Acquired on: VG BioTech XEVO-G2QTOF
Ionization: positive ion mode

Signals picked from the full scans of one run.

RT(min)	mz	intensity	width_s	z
1.56	123.057	2.7e2	3	-
1.56	142.086	2.2e2	9	-
1.56	190.075	1.6e2	9	-
1.56	264.146	1.5e2	6	-
1.56	121.037	1.2e2	11	-
1.59	188.091	5.3e2	13	-
1.59	165.054	4.4e2	5	-
1.59	140.003	2.1e2	4	-
1.59	166.087	1.8e2	27	-
1.59	114.052	1.4e2	26	-
1.59	115.038	1.3e2	9	-
1.60	335.946	4.0e2	8	-
1.60	202.953	3.9e2	7	-
1.60	294.187	2.7e2	7	-
1.60	84.044	1.5e2	6	-
1.60	187.941	1.2e2	27	-
1.60	257.131	1.2e2	4	-
1.62	114.055	2.5e2	17	-
1.62	146.126	1.7e2	2	-
1.64	128.951	2.1e2	3	-
1.64	98.984	1.9e2	3	-
1.64	113.963	1.6e2	9	-
1.64	153.125	1.3e2	7	-
1.65	241.155	3.3e2	4	-
1.65	158.117	2.6e2	9	-
1.65	229.158	2.6e2	4	-
1.65	344.087	1.5e2	4	-
1.66	130.964	4.6e2	3	-
1.66	127.036	1.2e2	3	-
1.66	160.097	1.9e2	2	-
1.66	287.976	1.8e2	3	-
1.66	275.017	1.4e2	3	-
1.66	335.932	1.3e2	3	-
1.66	211.069	1.2e2	4	-
1.67	170.084	2.4e2	9	-
1.67	138.052	2.0e2	2	-
1.67	143.957	1.4e2	11	-
1.67	184.988	1.2e2	5	-
1.68	147.031	4.2e2	1	-
1.68	172.060	1.6e2	7	-
1.68	138.057	1.5e2	7	-
1.68	135.943	1.2e2	4	-
1.69	147.024	1.4e2	6	-
1.69	335.945	1.4e2	2	-
1.69	130.967	3.0e2	5	-
1.69	219.049	2.8e2	13	-
1.69	154.038	2.4e2	3	-
1.69	251.135	1.4e2	5	-
1.70	145.049	1.7e2	8	-
1.70	116.068	1.2e2	6	-
1.73	159.029	4.4e2	13	-
1.73	128.952	2.7e2	4	-
1.74	227.136	2.2e2	6	-
1.74	239.115	1.4e2	8	-
1.74	188.087	1.4e2	4	-
1.74	422.199	1.3e2	7	-
1.75	101.023	5.2e2	6	-
1.75	123.068	4.3e2	3	-
1.75	136.078	3.7e2	6	-
1.75	147.043	2.0e2	7	-
1.75	183.080	1.6e2	7	-
1.75	163.060	1.5e2	4	-
1.76	219.054	2.6e2	7	-
1.76	278.119	1.2e2	7	-
1.76	142.047	1.2e2	7	-
1.77	136.074	5.3e2	6	-
1.77	277.072	1.7e2	11	-
1.77	157.096	1.6e2	6	-
1.77	144.103	1.5e2	10	-
1.78	308.197	4.2e2	4	-
1.78	242.140	3.4e2	3	-
1.78	91.053	2.3e2	4	-
1.78	218.137	1.3e2	10	-
1.78	175.107	1.2e2	7	-
1.80	374.145	4.9e2	5	-
1.80	269.618	4.8e2	9	-
1.80	103.054	3.5e2	4	-
1.80	158.118	2.3e2	8	-
1.80	170.080	1.9e2	4	-
1.80	137.060	1.6e2	5	-
1.80	421.231	1.2e2	4	-
1.81	156.040	2.3e2	6	-
1.81	231.069	1.5e2	8	-
1.81	322.104	1.5e2	6	-
1.82	143.081	4.7e2	6	-
1.82	233.103	3.7e2	6	-
1.82	176.090	2.6e2	9	-
1.82	415.210	2.2e2	8	-
1.82	338.174	2.2e2	9	-
1.86	178.051	5.1e2	10	-
1.86	125.567	5.0e2	9	-
1.86	157.048	2.0e2	12	-
1.86	193.015	1.4e2	7	-
1.88	334.171	3.8e2	8	-
1.88	415.199	2.6e2	9	-
1.88	138.056	2.0e2	10	-
1.88	200.163	1.9e2	8	-
1.89	178.047	3.3e2	13	-
1.89	202.951	2.8e2	11	-
1.89	181.048	2.3e2	21	-
1.89	167.590	1.5e2	8	-
1.89	184.985	1.5e2	9	-
1.91	192.081	3.5e2	14	2
1.91	182.983	2.1e2	5	-
1.91	350.167	1.6e2	16	-
1.91	158.081	1.4e2	11	-
1.91	114.053	1.4e2	14	-
1.92	130.085	2.9e2	12	-
1.92	171.069	1.7e2	4	-
1.92	342.131	1.7e2	8	-
1.92	268.136	1.6e2	8	-
1.92	186.954	1.3e2	28	-
1.92	259.075	1.3e2	8	-
1.94	233.099	4.3e2	7	-
1.94	342.142	3.6e2	8	-
1.94	350.177	3.0e2	6	-
1.94	282.139	2.3e2	8	-
1.94	111.044	1.9e2	11	-
1.94	143.033	1.7e2	8	-
1.94	306.156	1.4e2	10	-
1.95	485.211	2.8e2	5	-
1.95	325.132	2.4e2	8	-
1.95	256.626	2.4e2	8	-
1.95	175.588	1.6e2	8	-
1.95	217.118	1.6e2	6	-
1.95	113.962	1.6e2	9	-
1.95	139.006	1.6e2	7	-
1.95	313.644	1.3e2	10	-
1.95	281.153	1.1e2	6	-
1.97	211.060	4.9e2	7	-
1.97	188.092	3.9e2	11	-
1.97	409.144	3.8e2	9	-
1.97	445.160	3.8e2	7	-
1.97	120.082	2.1e2	12	-
2.00	123.044	3.1e2	7	-
2.00	150.055	2.5e2	9	-
2.00	505.205	2.4e2	6	-
2.00	151.038	2.0e2	7	-
2.00	637.239	1.7e2	9	-
2.00	337.163	1.3e2	11	-
2.02	249.624	4.3e2	11	-
2.02	112.112	3.3e2	8	-
2.03	428.153	2.3e2	7	-
2.03	427.168	2.1e2	14	-
2.03	115.088	2.0e2	12	-
2.03	241.614	1.9e2	10	-
2.03	144.065	1.8e2	12	-
2.03	417.160	1.5e2	6	-
2.03	409.131	1.3e2	7	-
2.05	371.148	4.9e2	5	-
2.05	432.219	4.2e2	5	-
2.05	307.191	2.9e2	12	-
2.05	85.029	1.8e2	8	-
2.05	441.681	1.4e2	8	-
2.05	237.125	1.4e2	8	-
2.05	147.041	1.2e2	7	-
2.06	240.607	3.3e2	20	-
2.06	130.965	3.3e2	38	-
2.06	497.246	3.2e2	11	-
2.06	458.181	1.7e2	7	-
2.08	426.168	5.4e2	12	-
2.08	633.237	2.9e2	7	-
2.08	120.079	2.6e2	8	-
2.08	153.055	1.7e2	14	-
2.08	257.140	1.5e2	8	-
2.09	606.240	4.5e2	7	-
2.09	137.060	3.4e2	5	-
2.09	205.074	2.3e2	20	-
2.09	286.138	1.5e2	5	-
2.09	110.021	1.4e2	10	-
2.13	263.093	3.2e2	8	-
2.13	264.082	2.4e2	5	-
2.13	401.665	1.6e2	10	-
2.13	169.053	1.5e2	9	-
2.13	601.714	1.3e2	6	-
2.14	357.237	3.7e2	8	-
2.14	249.628	3.0e2	8	-
2.14	146.089	2.1e2	12	-
2.14	440.679	1.4e2	10	-
2.15	634.234	4.4e2	13	-
2.15	273.134	3.2e2	9	-
2.15	130.087	2.8e2	7	-
2.15	373.178	1.6e2	7	-
2.15	366.132	1.4e2	11	-
2.15	423.188	1.2e2	9	-
2.17	139.039	4.0e2	13	-
2.17	406.197	3.4e2	7	-
2.17	442.186	2.3e2	7	-
2.17	284.095	2.1e2	12	-
2.17	280.643	2.1e2	9	-
2.17	283.125	2.1e2	3	-
2.17	439.161	1.9e2	20	-
2.17	148.062	1.4e2	9	-
2.18	584.216	3.0e2	4	-
2.18	205.072	2.9e2	16	-
2.18	448.167	2.3e2	11	-
2.18	182.985	2.0e2	19	-
2.18	257.618	1.5e2	8	-
2.18	361.156	1.2e2	8	-
2.18	435.173	1.1e2	10	-
2.20	130.051	2.6e2	14	-
2.20	365.816	1.4e2	12	-
2.20	147.044	1.3e2	9	-
2.20	409.130	1.2e2	8	-
2.22	166.417	2.7e2	19	-
2.22	265.638	2.2e2	11	-
2.22	449.181	2.1e2	8	-
2.22	409.144	2.0e2	7	-
2.22	233.097	1.8e2	10	-
2.22	259.137	1.2e2	10	-
2.26	278.101	4.7e2	10	-
2.26	498.245	3.4e2	9	-
2.26	422.199	2.9e2	10	-
2.26	157.049	2.6e2	8	-
2.26	111.020	2.0e2	8	-
2.26	617.221	1.9e2	18	-
2.26	110.021	1.8e2	13	-
2.28	424.152	3.2e2	10	-
2.28	527.249	2.5e2	13	-
2.28	248.610	2.1e2	10	-
2.28	434.673	2.0e2	11	-
2.28	329.138	1.8e2	8	-
2.28	98.059	1.6e2	12	-
2.28	667.236	1.4e2	8	-
2.28	372.145	1.2e2	11	-
2.30	297.139	3.9e2	17	-
2.30	456.180	2.8e2	19	-
2.30	649.227	2.6e2	6	-
2.30	428.141	2.3e2	11	-
2.30	129.054	2.0e2	13	-
2.30	616.207	1.7e2	7	-
2.30	447.155	1.4e2	8	-
2.32	441.178	4.3e2	21	-
2.32	498.234	2.9e2	17	-
2.32	632.221	2.7e2	11	-
2.32	383.182	1.9e2	8	-
2.32	849.310	1.9e2	8	-
2.32	617.186	1.6e2	8	-
2.32	665.265	1.5e2	10	-
2.34	440.160	4.5e2	11	-
2.34	428.152	2.7e2	10	-
2.34	401.158	2.4e2	8	-
2.34	618.214	2.3e2	15	-
2.34	610.204	2.0e2	13	-
2.34	605.251	1.8e2	13	-
2.35	599.180	2.5e2	13	-
2.35	620.206	2.0e2	11	-
2.38	555.186	1.4e2	9	-
2.40	89.107	5.4e2	7	-
2.40	98.060	3.8e2	3	-
2.40	141.957	3.2e2	9	-
2.40	72.081	2.2e2	5	-
2.44	619.211	3.9e2	12	-
2.44	440.161	3.6e2	5	-
2.44	357.230	2.7e2	5	-
2.44	274.147	2.1e2	6	-
2.45	265.113	5.3e2	11	-
2.45	247.105	3.3e2	9	-
2.45	182.987	2.6e2	8	-
2.45	585.226	1.7e2	11	-
2.47	955.335	2.6e2	5	-
2.47	338.142	2.5e2	11	-
2.47	375.154	2.5e2	9	-
2.47	365.807	2.0e2	4	-
2.47	335.174	1.9e2	7	-
2.47	556.311	1.8e2	13	-
2.48	402.662	4.7e2	18	2
2.48	426.669	4.4e2	8	-
2.48	269.801	2.6e2	8	-
2.48	328.488	2.3e2	8	-
2.48	443.166	1.3e2	7	-
2.48	470.176	1.1e2	10	-
2.52	264.126	4.1e2	12	-
2.52	954.344	3.9e2	6	-
2.52	762.274	3.9e2	6	-
2.52	549.220	2.7e2	41	-
2.52	483.177	2.4e2	10	-
2.52	270.148	1.8e2	6	-
2.52	548.218	1.8e2	11	2
2.52	609.692	1.4e2	6	-
2.52	374.177	1.3e2	13	-
2.53	646.236	3.9e2	5	-
2.53	277.597	3.4e2	10	-
2.53	455.177	3.1e2	7	-
2.53	439.155	3.0e2	12	-
2.53	278.659	3.0e2	16	-
2.53	424.673	2.9e2	10	-
2.53	448.164	2.3e2	15	-
2.53	358.669	2.2e2	10	-
2.53	186.956	2.2e2	11	-
2.53	500.191	2.2e2	8	-
2.53	378.164	1.9e2	24	-
2.53	297.652	1.5e2	6	-
2.53	535.721	1.3e2	5	-
2.55	602.711	4.5e2	15	-
2.55	449.171	4.4e2	18	-
2.55	153.054	4.0e2	5	-
2.55	327.486	3.3e2	16	-
2.55	257.135	3.3e2	10	-
2.55	366.819	3.3e2	11	-
2.55	372.485	2.9e2	9	-
2.55	410.157	2.6e2	8	-
2.55	600.700	2.4e2	16	-
2.55	205.072	2.2e2	12	-
2.55	617.717	2.1e2	11	-
2.55	631.240	1.6e2	12	-
2.55	587.226	1.5e2	7	-
2.55	432.657	1.3e2	9	-
2.56	433.158	4.3e2	17	-
2.56	386.489	3.2e2	17	-
2.56	456.689	2.7e2	12	-
2.56	549.717	2.0e2	10	2
2.56	435.672	1.8e2	8	-
2.56	468.199	1.7e2	7	-
2.56	455.152	1.3e2	9	-
2.56	235.112	1.1e2	13	-
2.58	328.159	4.8e2	6	-
2.58	661.222	4.5e2	11	-
2.58	139.040	3.1e2	10	-
2.58	457.189	3.1e2	16	-
2.58	366.486	2.9e2	15	-
2.58	558.224	2.3e2	11	-
2.58	498.230	1.6e2	8	-
2.58	551.220	1.2e2	12	-
2.60	953.294	5.2e2	12	-
2.60	661.245	3.1e2	9	-
2.60	449.680	2.7e2	20	-
2.60	615.205	2.0e2	14	-
2.60	471.184	1.9e2	19	-
2.64	367.672	5.0e2	6	2
2.64	411.157	4.7e2	6	-
2.64	557.211	3.4e2	14	-
2.64	442.178	3.2e2	32	-
2.64	365.806	2.3e2	10	-
2.64	543.694	1.4e2	8	-
2.66	374.685	3.5e2	9	-
2.66	137.061	2.8e2	6	-
2.66	359.671	1.6e2	7	-
2.66	428.163	1.4e2	14	-
2.66	366.133	1.4e2	19	-
2.68	355.103	4.8e2	11	-
2.68	371.154	3.7e2	17	-
2.68	329.133	3.2e2	14	-
2.68	618.725	1.7e2	17	-
2.68	454.191	1.4e2	22	-
2.70	264.121	3.6e2	17	-
2.73	618.221	4.8e2	24	-
2.73	426.669	3.4e2	16	-
2.73	441.672	3.4e2	14	-
2.73	450.183	2.3e2	14	-
2.73	660.292	2.3e2	14	-
2.73	472.189	2.2e2	22	-
2.73	182.983	2.2e2	31	-
2.73	741.287	1.5e2	10	-
2.73	520.196	1.3e2	13	-
2.77	438.138	3.8e2	6	-
2.77	377.155	2.8e2	22	-
2.77	610.712	2.6e2	14	-
2.77	271.113	1.8e2	15	-
2.77	489.173	1.5e2	14	-
2.77	202.952	1.3e2	9	-
2.79	844.268	5.1e2	6	-
2.79	121.064	4.5e2	18	-
2.79	332.159	4.2e2	14	-
2.79	566.232	3.5e2	15	-
2.79	661.275	2.6e2	14	-
2.79	388.156	2.3e2	17	-
2.79	618.191	1.7e2	17	2
2.79	171.991	1.3e2	9	-
2.81	387.158	3.6e2	11	-
2.81	535.212	2.6e2	12	-
2.83	206.081	5.0e2	12	-
2.83	632.214	4.6e2	15	-
2.83	368.147	3.0e2	7	-
2.83	127.074	2.3e2	14	-
2.83	534.718	2.1e2	14	-
2.85	490.175	4.3e2	12	-
2.85	617.713	2.4e2	31	-
2.85	955.307	2.1e2	7	-
2.85	710.210	2.0e2	12	-
2.85	439.660	1.8e2	21	-
2.85	322.156	1.6e2	10	-
2.85	369.650	1.5e2	14	-
2.85	332.828	1.3e2	13	-
2.85	695.251	1.3e2	14	-
2.85	394.160	1.2e2	20	-
2.85	477.147	1.2e2	12	-
2.90	610.206	4.6e2	31	-
2.90	455.154	3.9e2	21	-
2.90	647.245	3.5e2	7	-
2.90	371.818	2.2e2	13	-
2.91	493.186	2.6e2	11	-
2.91	454.651	2.5e2	17	-
2.91	504.199	2.4e2	8	-
2.93	341.172	3.3e2	4	-
2.93	169.976	2.1e2	8	-
2.93	652.245	1.9e2	8	-
2.93	615.189	1.7e2	12	-
2.93	129.069	1.6e2	9	-
2.93	165.090	1.6e2	7	-
